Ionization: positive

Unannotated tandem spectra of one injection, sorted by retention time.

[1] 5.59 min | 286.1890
strong (>30%): 170.1021 171.1094
medium (5-30%): 184.1196 156.0871 172.1155 157.0945
weak (<5%): 182.1033 240.1799 196.1187 198.9341 198.1319 129.0747 169.0947 240.2386

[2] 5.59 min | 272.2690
strong (>30%): 230.2556 212.2451
medium (5-30%): 231.2588 87.0479 86.0659
weak (<5%): 213.2457 254.2573 71.0890 214.2485 62.0670 208.2301 57.0739

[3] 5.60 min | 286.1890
strong (>30%): 170.1028 171.1099
medium (5-30%): 156.0866 184.1193 157.0943 172.1164 128.0667
weak (<5%): 196.1171 155.0899 286.1885 169.0935 167.0819 129.0731 183.1089

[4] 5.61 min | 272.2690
strong (>30%): 230.2542 212.2452
medium (5-30%): 231.2609 87.0487
weak (<5%): 213.2480 71.0897 254.2558 86.0628 62.0630 85.1064 214.2491 255.2545 186.2329 213.2682

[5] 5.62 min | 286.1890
strong (>30%): 170.1024 171.1093
medium (5-30%): 156.0870 157.0938 184.1185 172.1161
weak (<5%): 198.1347 128.0689 182.0994 129.0726 153.0772 240.1824 158.1026 196.1167

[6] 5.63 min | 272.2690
strong (>30%): 230.2562 212.2452
medium (5-30%): 87.0478 231.2571 213.2534 254.2585
weak (<5%): 86.0650 71.0908 85.1062 62.0654 255.2625 112.0815

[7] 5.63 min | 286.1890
strong (>30%): 170.1029 171.1095 156.0873
medium (5-30%): 184.1202 172.1171 157.0934 198.1368 128.0674 240.1858 183.1075 142.0825
weak (<5%): 155.0933 197.1273 286.1895

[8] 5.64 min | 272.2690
strong (>30%): 230.2554
medium (5-30%): 212.2448 87.0463 231.2588
weak (<5%): 213.2408 88.0491 71.0899 254.2670 230.2820 86.0667 213.2566 225.8775 228.2407 149.9333

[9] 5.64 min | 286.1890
strong (>30%): 170.1029 171.1099 156.0858
medium (5-30%): 157.0953 184.1192 172.1166 286.1870 183.1068 185.1206 169.0881
weak (<5%): 168.0857 198.1362 142.0823 198.9314

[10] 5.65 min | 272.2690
strong (>30%): 230.2558 212.2437
medium (5-30%): 231.2591 87.0459 86.0632
weak (<5%): 213.2433 71.0927 254.2508 228.2391 228.0170 156.0875 147.9077 138.9581 157.0697

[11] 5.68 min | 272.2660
strong (>30%): 230.2563
medium (5-30%): 212.2436 231.2585 213.2524 172.8401 87.0474 120.9556 148.9258 118.0673 198.9331 130.9141
weak (<5%): 85.1038 62.0638 147.9216

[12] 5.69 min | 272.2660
strong (>30%): 230.2568 212.2425
medium (5-30%): 132.9033 109.1037 216.0838 231.2543 138.9528 158.0703 255.2550 93.0725 147.0318 62.0653 85.1062 171.9421

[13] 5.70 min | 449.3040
strong (>30%): 347.8269 155.0824 190.0989 283.8659 274.9832 186.0895 307.1947
medium (5-30%): 315.2014 95.0432 169.0981 220.0898 181.0931 123.1049 154.0873

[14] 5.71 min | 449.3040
strong (>30%): 449.2976
medium (5-30%): 261.1775 347.8234 349.8220 106.0682 337.1649
weak (<5%): 232.0896 442.7411 251.8025 240.2435 294.0333 148.1263 351.8192 415.3505

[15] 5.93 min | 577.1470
strong (>30%): 149.0288
medium (5-30%): 193.0564 341.0734 385.1151 119.0566 150.0291 173.9664 385.0861 191.0759
weak (<5%): 359.0749 150.0389 95.0565 178.1035 189.0820

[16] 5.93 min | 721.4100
strong (>30%): 721.4106
medium (5-30%): 200.1036 142.0643 171.0678
weak (<5%): 111.0400 321.1771 303.1375 419.2285 188.0942 214.1281 571.6321 690.1104 170.0989 179.0795

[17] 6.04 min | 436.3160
strong (>30%): 240.2405 436.3195
medium (5-30%): 241.2427 418.3002 212.1509 210.2009 91.0559
weak (<5%): 198.0854 268.0642 334.9942 336.8091 72.0442 197.0780 286.8682

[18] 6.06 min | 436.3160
strong (>30%): 240.2399 241.2406
medium (5-30%): 160.1101 294.1218 362.2812
weak (<5%): 261.1789 151.1109 136.9380 395.2177 261.1122 284.1816 292.6960 375.2715 376.3066

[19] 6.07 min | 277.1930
strong (>30%): 133.9180 235.1774 150.9189 179.1106 132.9070 149.9094
medium (5-30%): 236.1773 151.9288 95.0517 57.0704 180.1191 123.0504 177.0951 198.9301

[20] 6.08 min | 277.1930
strong (>30%): 132.9106 179.1120 235.1791 133.9166 151.9258 150.9166 149.9169
medium (5-30%): 167.9239 198.9376 163.0872 134.9185 195.9166 123.0482 201.1344

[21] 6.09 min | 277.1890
strong (>30%): 235.1770 132.9087 133.9181 149.9127 179.1117 167.9240 151.9293 150.9172
medium (5-30%): 123.0505 168.9343 186.9293 149.0329 236.1777 201.1300

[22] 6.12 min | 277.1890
strong (>30%): 133.9137 149.9115 132.9088 150.9167 235.1770
medium (5-30%): 167.9221 179.1077 134.9117 177.9062 198.9414 180.9296 135.9166 142.0723 122.9742

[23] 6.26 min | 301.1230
strong (>30%): 84.0839
medium (5-30%): 137.1564 219.9444 155.0177 209.8810
weak (<5%): 130.0909 167.1015 72.0829 85.0866 98.9926 200.9372 196.9147 201.0582 214.9659

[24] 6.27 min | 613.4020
strong (>30%): 313.2856
medium (5-30%): 84.0841 314.2869 283.1147 85.0804 159.1209 84.0909 269.1016
weak (<5%): 98.9921 285.1603 101.1146 109.1094 171.0790 340.1997

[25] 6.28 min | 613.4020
strong (>30%): 313.2799 84.0858 129.1068
medium (5-30%): 111.0988 95.0900 518.7705 283.1197 602.5826 204.1388 239.2558 340.9732 257.2531 478.8008 174.1649

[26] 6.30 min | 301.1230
strong (>30%): 84.0857
medium (5-30%): 98.9858 130.0887 284.2556 124.8950 129.1083 132.0667 180.9210 204.1682 157.9276 165.0693 202.9304 96.0835 111.0968

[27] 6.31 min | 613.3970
strong (>30%): 84.0854 313.2843 314.2899
medium (5-30%): 109.1040 596.3713 517.7737 95.0825 183.0151 224.0636 398.7306 221.2471 283.1180 311.0740 375.1690

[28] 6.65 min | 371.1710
strong (>30%): 84.0834
medium (5-30%): 356.1575 151.1301 155.1320 154.1247 82.0697 97.1046 225.1161 175.1644 184.0209 338.8579 266.0913 197.1070 155.0215

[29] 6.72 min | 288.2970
strong (>30%): 88.0796 96.0792 103.0972 288.2931 270.2955
medium (5-30%): 102.0941 200.9329 106.0957 171.1255 142.0692 80.0543 91.0572 78.9906 110.0752

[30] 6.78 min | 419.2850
strong (>30%): 419.2885
medium (5-30%): 84.0793 142.0692 293.1588 293.1323 120.9832 245.0809
weak (<5%): 95.0942 155.0787 112.0579 375.3191 215.1056 217.0898 237.1691
